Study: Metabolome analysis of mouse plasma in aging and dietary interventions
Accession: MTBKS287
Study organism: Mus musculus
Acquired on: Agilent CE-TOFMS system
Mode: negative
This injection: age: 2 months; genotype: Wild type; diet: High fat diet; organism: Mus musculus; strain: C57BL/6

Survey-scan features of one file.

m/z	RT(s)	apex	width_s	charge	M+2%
73.030	510	1.5e3	82	-	-
60.166	512	6.6e3	7	-	-
60.229	512	5.9e3	6	-	-
120.242	513	5.5e3	3	-	-
61.463	513	1.8e3	8	-	-
61.527	513	1.7e3	5	-	-
120.190	514	6.7e3	6	-	-
58.856	514	3.8e3	5	-	-
60.790	514	2.8e3	6	-	-
60.365	514	4.7e3	5	-	-
61.486	514	1.7e3	5	-	-
60.129	515	8.3e3	5	-	-
61.208	515	2.2e3	7	-	-
61.509	515	1.6e3	5	-	-
655.994	515	1.6e3	13	-	-
60.917	516	2.5e3	5	-	-
59.778	516	1.0e4	8	-	-
80.976	517	2.9e3	76	-	-
118.869	517	1.5e3	5	-	-
120.376	518	4.4e3	5	-	-
121.182	518	2.3e3	6	-	-
118.350	518	1.8e3	5	-	-
61.408	518	1.9e3	8	-	-
72.996	518	1.9e3	35	-	-
120.173	519	6.6e3	3	-	-
128.999	519	2.2e3	13	-	-
61.281	519	2.1e3	6	-	-
60.987	520	5.6e3	11	-	-
119.834	520	8.0e3	5	-	-
58.625	520	3.6e3	7	-	-
120.817	520	2.6e3	5	-	-
120.434	521	4.2e3	7	-	-
61.664	521	1.7e3	5	-	-
92.133	522	9.9e3	15	-	-
67.968	522	9.0e3	46	-	-
58.731	522	4.1e3	8	-	-
94.018	522	3.9e3	7	-	-
74.939	524	9.1e3	2	-	-
69.967	524	4.5e3	19	-	-
130.995	524	1.4e3	11	-	-
